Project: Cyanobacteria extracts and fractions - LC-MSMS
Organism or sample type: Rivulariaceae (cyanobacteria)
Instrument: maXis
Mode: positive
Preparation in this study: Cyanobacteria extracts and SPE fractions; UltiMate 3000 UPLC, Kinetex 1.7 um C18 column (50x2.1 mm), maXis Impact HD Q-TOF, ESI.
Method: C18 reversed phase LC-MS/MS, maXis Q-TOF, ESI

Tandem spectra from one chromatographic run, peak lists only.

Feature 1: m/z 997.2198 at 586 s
359.048	83
433.070	517
434.072	189
435.068	87
467.098	219
468.098	118
469.098	59
507.090	187
508.093	85
509.089	49
541.119	999
542.119	514
543.116	351
544.117	77
615.139	196
616.140	122
617.137	93
929.232	747
930.231	646
931.233	513
932.231	248
933.229	126
934.230	66

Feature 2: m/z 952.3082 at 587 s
149.020	44
167.032	47
221.067	60
225.026	45
239.078	95
299.050	88
355.061	253
356.061	115
357.060	64
359.019	134
360.019	47
371.091	95
429.082	148
430.082	56
431.083	41
433.070	393
434.070	149
435.068	85
445.115	44
467.098	290
468.099	110
469.095	78
507.092	135
508.092	56
541.119	999
542.119	461
543.117	328
544.117	105
615.141	209
616.141	130
617.141	92

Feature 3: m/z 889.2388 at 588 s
73.011	112
142.912	289
147.041	128
149.020	286
167.032	210
221.068	248
225.024	438
239.078	546
240.080	117
281.040	220
284.994	202
295.091	110
299.051	516
300.050	224
341.009	306
355.060	999
356.062	314
357.059	246
359.020	912
360.020	303
361.021	132
415.032	134
418.990	132
429.084	585
430.085	200
431.086	173
591.260	714
592.261	247
609.268	241
610.275	130
699.628	310
700.636	178
819.577	533
820.583	236
887.578	158
887.699	150

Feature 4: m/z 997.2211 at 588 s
359.044	101
433.069	565
434.073	155
435.067	136
467.096	269
468.096	135
469.093	57
507.088	179
508.095	85
509.087	70
541.119	999
542.118	490
543.116	324
544.116	127
615.135	184
616.141	136
617.135	90
929.231	710
930.234	733
931.229	602
932.229	327
933.228	182
934.227	49
993.201	45

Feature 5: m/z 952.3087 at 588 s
142.914	104
211.001	95
221.068	50
237.063	436
238.061	65
239.078	49
299.049	102
355.058	112
356.065	84
357.058	68
359.020	90
360.023	51
371.092	72
429.085	67
430.085	51
433.070	424
434.072	117
435.069	70
467.098	273
468.098	118
469.095	75
507.087	85
508.096	54
541.118	999
542.120	617
543.118	301
544.120	157
545.114	66
615.142	255
616.142	104
617.135	108
618.142	42
699.620	71
819.585	120

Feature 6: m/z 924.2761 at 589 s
149.020	48
167.033	57
223.046	166
225.026	56
239.078	51
266.982	41
281.037	98
284.996	132
297.070	96
299.049	285
300.048	83
341.008	93
355.060	999
356.061	351
357.059	181
358.060	52
359.019	310
360.020	115
361.017	59
371.092	422
372.094	171
373.085	79
415.031	46
429.082	334
430.084	136
431.081	74
445.115	162
446.114	63
447.112	48

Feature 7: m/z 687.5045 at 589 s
142.913	10
325.299	45
326.301	10
412.335	50
413.339	14
545.364	11
545.863	7
685.441	14
685.637	7
687.505	999

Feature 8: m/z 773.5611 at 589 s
117.063	18
142.914	6
175.109	6
186.102	6
233.159	6
313.185	5
323.282	46
324.288	9
331.199	5
355.058	9
371.229	5
381.326	5
389.251	8
447.289	7
647.564	8
770.658	6
771.551	5
773.561	999

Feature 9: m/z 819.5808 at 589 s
142.912	999
144.907	49
160.925	52
699.628	604
700.633	331
701.639	79
819.578	671

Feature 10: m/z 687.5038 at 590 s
117.062	7
142.913	11
175.111	6
325.299	43
326.305	12
384.298	5
412.334	55
413.339	8
545.367	12
545.869	11
685.441	29
685.607	5
687.504	999

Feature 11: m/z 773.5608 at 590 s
99.050	5
117.062	15
233.160	6
313.186	5
323.285	35
324.292	9
371.092	6
381.329	6
389.238	6
505.335	6
632.431	5
632.931	6
773.561	999

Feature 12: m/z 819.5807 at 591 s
142.913	999
144.910	51
699.627	550
700.630	322
701.636	95
819.579	511

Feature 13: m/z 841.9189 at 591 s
99.050	17
175.110	30
244.152	19
273.173	16
380.240	21
389.246	18
409.257	25
409.766	17
438.281	33
467.304	30
467.800	32
495.316	17
496.326	32
525.347	41
525.849	18
554.365	25
554.873	27
583.892	16
612.413	18
641.436	16
670.456	16
699.627	341
700.632	138
701.635	40
717.640	45
718.639	16
719.645	18
795.545	25
796.543	20
822.231	25
822.570	23
822.905	25
838.202	22
839.195	70
840.196	28
841.920	999

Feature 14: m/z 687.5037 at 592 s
142.912	18
325.299	45
326.305	18
412.333	14
545.367	10
545.864	7
685.438	20
685.660	7
687.503	999

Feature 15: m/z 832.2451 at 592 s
147.042	45
149.020	141
167.032	127
221.066	182
225.025	110
239.078	335
240.079	93
266.984	43
281.038	189
282.038	49
284.998	108
295.090	51
299.049	479
300.050	116
301.048	61
341.007	75
344.967	50
355.060	999
356.061	315
357.058	205
359.019	226
360.022	62
415.030	192
416.032	71
429.082	125
430.084	61
503.103	76
830.594	262

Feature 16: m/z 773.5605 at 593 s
175.111	6
186.103	6
233.159	7
323.285	36
389.241	6
429.276	6
447.284	8
632.927	7
647.559	7
773.560	999

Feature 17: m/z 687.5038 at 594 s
142.911	18
157.078	5
175.110	7
325.299	53
326.300	10
412.334	11
545.364	11
545.868	7
685.435	18
685.587	7
687.503	999

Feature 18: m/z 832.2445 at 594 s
147.040	47
149.020	95
167.033	102
221.066	212
225.025	114
239.078	341
240.079	81
241.076	41
281.037	172
282.037	54
284.995	101
299.049	439
300.050	106
301.046	65
341.007	73
344.965	44
355.060	999
356.061	337
357.058	199
358.059	44
359.018	183
360.021	58
415.029	182
416.031	81
417.027	42
418.988	44
429.082	120
430.085	53
503.103	75
830.597	246

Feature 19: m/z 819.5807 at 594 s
142.912	999
144.909	46
160.925	45
699.628	529
700.630	358
701.640	84
753.552	67
754.555	41
819.578	588

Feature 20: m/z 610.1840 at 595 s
73.011	80
147.040	82
149.019	152
167.033	148
221.066	202
222.067	48
225.025	46
239.078	394
240.079	84
266.985	149
281.037	144
284.996	398
285.997	98
286.994	46
299.049	393
300.050	105
301.046	40
344.967	78
355.060	999
356.061	329
357.058	196
400.977	108
415.030	103
418.989	140
419.989	55

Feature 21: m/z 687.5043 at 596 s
142.914	10
325.298	52
326.304	12
412.339	7
545.363	20
545.865	11
546.368	6
685.435	20
685.641	7
687.504	999

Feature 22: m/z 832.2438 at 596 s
147.040	64
149.019	134
167.032	105
221.066	181
225.025	109
239.078	322
240.080	87
281.038	173
284.997	110
299.049	487
300.050	129
301.047	51
341.005	65
355.061	999
356.062	370
357.059	164
359.020	165
360.019	69
361.021	48
415.029	170
416.030	85
417.028	46
429.080	119
438.281	41
467.305	45
496.326	46
503.105	73
830.595	349

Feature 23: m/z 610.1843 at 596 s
73.011	95
147.040	71
149.019	152
167.032	149
221.066	205
222.068	51
225.026	41
239.079	374
240.080	85
266.985	146
267.985	42
281.037	151
284.997	372
285.997	93
286.995	55
299.049	394
300.050	101
301.048	54
303.007	45
344.967	70
355.061	999
356.061	333
357.059	179
400.978	108
415.030	94
418.990	127
419.990	49

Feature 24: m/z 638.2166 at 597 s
73.012	56
237.063	72
239.070	62
327.333	57
355.060	191
356.060	100
409.257	72
574.520	55
635.143	121
635.559	999
636.563	500

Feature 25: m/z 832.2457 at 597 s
147.042	56
149.019	97
167.032	144
221.066	143
225.024	96
239.078	378
240.078	86
266.983	50
281.037	190
282.037	45
284.996	82
299.049	436
300.050	143
301.047	95
341.008	55
355.061	999
356.061	311
357.059	178
358.062	41
359.019	180
360.019	69
409.260	66
415.031	191
416.029	86
429.083	137
438.284	53
467.303	75
467.806	42
489.051	45
503.107	55
525.345	52
685.646	61
829.599	51
830.090	43
830.594	640
832.246	45

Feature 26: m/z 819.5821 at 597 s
142.912	999
144.912	49
699.629	515
700.631	325
701.638	78
753.553	152
754.559	42
819.581	521

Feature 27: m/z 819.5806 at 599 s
142.913	999
699.627	623
700.630	360
701.637	76
753.550	48
819.578	604

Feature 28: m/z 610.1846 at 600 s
73.011	127
147.040	80
149.020	173
167.033	178
221.066	183
222.068	47
225.025	47
239.079	429
240.079	96
241.077	44
266.984	145
281.038	167
284.996	412
285.997	102
286.993	54
299.049	394
300.050	101
301.048	56
303.009	60
344.965	73
355.060	999
356.061	371
357.059	182
373.074	49
400.977	112
415.029	89
418.989	145
419.989	55

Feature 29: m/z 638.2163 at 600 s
237.065	114
284.990	56
635.142	50
635.428	59
635.558	999
636.123	47
636.147	58
636.434	74
636.562	478

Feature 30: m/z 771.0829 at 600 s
117.061	269
157.080	189
157.097	191
175.111	255
186.103	294
233.159	190
313.184	141
323.285	999
324.289	269
371.233	120
381.327	86
389.248	221
429.279	128
447.290	260
487.324	160
505.334	208
506.343	90
603.410	87
621.419	117
632.430	197
632.936	149
647.559	306
767.569	164
768.061	88
768.566	131
769.561	131

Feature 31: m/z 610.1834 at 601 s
73.011	84
91.024	51
147.039	91
149.019	165
167.032	161
221.067	184
222.068	44
239.078	437
240.080	64
241.077	46
266.985	176
281.037	137
282.035	42
284.996	366
285.995	99
286.994	63
299.049	393
300.049	99
344.967	64
355.061	999
356.060	293
357.059	158
358.060	43
373.072	42
400.978	106
415.027	96
416.030	52
418.989	136
419.986	48

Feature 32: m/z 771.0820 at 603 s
80.996	106
99.048	94
117.062	390
175.109	358
186.103	232
215.127	99
233.155	171
244.147	105
313.184	110
323.285	999
324.286	275
389.244	152
429.273	90
447.286	208
448.296	100
487.324	149
505.332	161
632.432	230
632.930	287
647.561	160
679.465	98
737.501	92
767.554	130
768.068	110
769.057	87
769.568	122
771.081	132

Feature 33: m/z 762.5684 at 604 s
117.061	43
233.158	47
323.284	286
389.247	40
545.363	50
760.552	999
761.054	986

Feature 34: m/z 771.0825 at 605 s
115.047	85
117.061	234
157.082	96
157.097	128
175.111	208
186.104	116
215.125	135
233.158	99
318.239	77
323.285	999
324.288	243
331.199	80
371.230	100
381.329	174
389.240	212
447.286	276
487.319	98
505.331	145
545.359	83
563.377	122
603.403	85
632.432	197
632.930	108
647.561	157
648.568	92
711.535	90
767.559	90
768.064	137
768.563	129
769.536	89
771.076	98

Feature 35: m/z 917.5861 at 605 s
101.039	46
175.111	43
186.104	38
503.241	57
505.335	38
521.251	87
552.267	73
553.281	68
563.378	41
565.243	113
566.241	40
579.261	372
580.265	184
581.261	49
606.240	72
607.258	208
608.257	89
638.267	39
639.285	806
640.284	289
641.286	102
679.474	51
737.500	42
795.555	42
799.555	69
853.586	40
858.566	48
885.557	408
886.559	268
887.562	100
914.450	85
915.449	77
915.663	40
917.586	999

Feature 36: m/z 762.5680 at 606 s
117.061	46
175.111	43
233.157	46
323.282	207
447.284	49
505.335	57
760.553	844
761.055	999

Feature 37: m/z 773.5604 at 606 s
117.062	9
323.283	25
355.059	5
447.291	5
773.560	999

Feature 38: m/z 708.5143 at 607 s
439.197	167
440.197	55
495.263	848
496.265	259
551.327	999
552.329	364
553.334	67
607.390	955
608.393	400
609.395	101
663.453	843
664.458	329
665.458	88
706.508	53

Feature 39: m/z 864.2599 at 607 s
223.045	148
237.063	527
238.063	135
239.067	67
281.037	119
284.996	137
285.997	40
297.067	55
299.048	353
300.048	97
301.047	69
341.008	107
355.060	999
356.060	360
357.058	225
358.063	43
359.019	361
360.021	117
361.016	71
371.093	315
372.094	133
373.085	85
415.023	40
429.081	244
430.082	145
431.081	68
445.114	113
446.116	56
841.581	48
841.915	91
842.247	67
860.116	63
860.616	252
860.927	43
861.122	126
861.622	69

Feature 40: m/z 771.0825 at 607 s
117.062	184
118.064	74
157.097	107
175.112	238
186.103	160
206.118	130
233.157	134
265.234	71
291.201	73
313.186	76
323.283	999
324.283	239
371.096	79
371.232	91
381.330	87
382.333	80
389.245	154
429.285	84
447.285	87
448.291	82
505.334	85
603.410	116
621.409	68
632.432	189
632.935	201
647.569	87
679.454	88
737.509	65
767.554	66
768.061	121
768.564	145
769.516	82
771.076	138
